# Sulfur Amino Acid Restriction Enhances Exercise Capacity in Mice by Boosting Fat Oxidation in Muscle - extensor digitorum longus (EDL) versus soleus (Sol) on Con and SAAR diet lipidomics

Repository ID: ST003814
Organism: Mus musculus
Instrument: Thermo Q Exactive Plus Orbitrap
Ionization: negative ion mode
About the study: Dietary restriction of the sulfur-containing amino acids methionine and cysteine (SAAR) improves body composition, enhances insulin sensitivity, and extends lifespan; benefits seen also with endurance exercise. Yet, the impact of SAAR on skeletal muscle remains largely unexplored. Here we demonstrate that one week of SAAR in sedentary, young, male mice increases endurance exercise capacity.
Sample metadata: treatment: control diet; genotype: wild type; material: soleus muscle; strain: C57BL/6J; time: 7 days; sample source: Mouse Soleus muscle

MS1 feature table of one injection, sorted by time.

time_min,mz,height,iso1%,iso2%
5.97,538.251,3.0e5,-,-
5.97,445.209,2.8e5,-,-
5.97,555.249,1.6e5,-,-
5.97,638.348,1.3e5,-,-
5.99,389.182,2.3e5,-,-
5.99,435.260,1.9e5,-,-
5.99,689.317,1.7e5,-,-
5.99,606.321,1.3e5,-,-
5.99,612.252,1.2e5,-,-
5.99,532.285,1.1e5,-,-
5.99,507.209,9.9e4,-,-
6.02,215.129,7.7e5,-,-
6.04,453.190,8.5e5,24,29
6.04,461.240,7.0e5,-,-
6.04,595.298,4.8e5,-,-
6.04,329.140,2.8e5,-,-
6.04,387.203,2.4e5,-,-
6.04,480.209,2.3e5,-,-
6.06,435.203,1.0e6,24,-
6.06,521.261,8.0e5,28,-
6.06,577.287,6.7e5,-,-
6.06,489.235,5.7e5,-,-
6.06,249.113,2.0e5,-,-
6.06,495.243,1.5e5,-,-
6.06,541.224,1.2e5,-,-
6.06,622.273,1.1e5,-,-
6.09,475.255,9.3e5,26,-
6.09,211.098,2.5e5,-,-
6.09,711.381,2.3e5,-,-
6.09,643.308,1.9e5,-,-
6.09,287.129,1.8e5,-,-
6.09,785.418,1.5e5,-,-
6.11,371.208,2.1e5,-,-
6.11,303.160,1.7e5,-,-
6.11,419.265,1.4e5,-,-
6.11,441.214,1.2e5,-,-
6.11,518.269,1.1e5,-,-
6.13,600.251,5.1e5,-,-
6.13,283.155,4.9e5,-,-
6.13,611.293,4.5e5,-,-
6.13,563.307,3.6e5,-,-
6.13,647.269,3.3e5,-,-
6.13,674.288,2.5e5,-,-
6.13,596.295,2.2e5,-,-
6.13,716.335,2.1e5,-,-
6.13,714.320,1.5e5,-,-
6.13,723.344,1.4e5,-,-
6.13,293.140,1.2e5,-,-
6.16,877.429,6.1e5,42,-
6.16,503.250,6.0e5,-,-
6.16,537.256,5.8e5,-,-
6.16,463.220,5.6e5,24,-
6.16,573.233,5.2e5,-,-
6.16,613.265,4.0e5,-,-
6.16,637.344,3.1e5,-,-
6.16,475.983,2.8e5,-,-
6.16,473.986,2.6e5,-,-
6.16,201.150,2.4e5,-,-
6.16,670.294,2.2e5,-,-
6.16,951.466,2.2e5,-,-
6.16,679.318,2.1e5,-,-
6.16,685.331,2.0e5,-,-
6.16,273.171,1.9e5,-,-
6.16,575.229,1.8e5,-,-
6.16,395.148,1.8e5,-,-
6.16,331.155,1.7e5,-,-
6.16,664.289,1.5e5,-,-
6.18,765.332,9.2e5,39,41
6.18,563.272,6.7e5,-,-
6.18,709.366,4.1e5,48,-
6.18,235.098,2.9e5,-,-
6.18,839.368,2.9e5,-,-
6.18,737.322,2.8e5,-,-
6.18,443.229,2.5e5,-,-
6.18,403.234,2.0e5,-,-
6.18,818.157,1.6e5,-,-
6.18,401.255,1.5e5,-,-
6.18,534.300,1.3e5,-,-
6.20,499.196,6.2e5,22,31
6.20,221.082,6.2e5,-,-
6.20,526.214,5.0e5,-,-
6.20,792.351,4.7e5,40,-
6.20,345.228,3.1e5,-,-
6.20,698.327,2.6e5,-,-
6.20,783.402,2.6e5,-,-
6.20,742.123,2.5e5,-,-
6.20,413.218,2.4e5,-,-
6.20,745.342,2.1e5,-,-
6.20,357.135,2.0e5,-,-
6.20,463.257,1.7e5,-,-
6.20,393.228,1.7e5,-,-
6.20,649.267,1.6e5,-,-
6.20,461.276,1.6e5,-,-
6.20,485.199,1.3e5,-,-
6.23,579.303,6.0e5,-,-
6.23,255.160,5.9e5,-,-
6.23,635.329,5.8e5,-,-
6.23,663.285,3.8e5,-,-
6.23,671.307,3.4e5,43,-
6.23,624.291,3.2e5,-,-
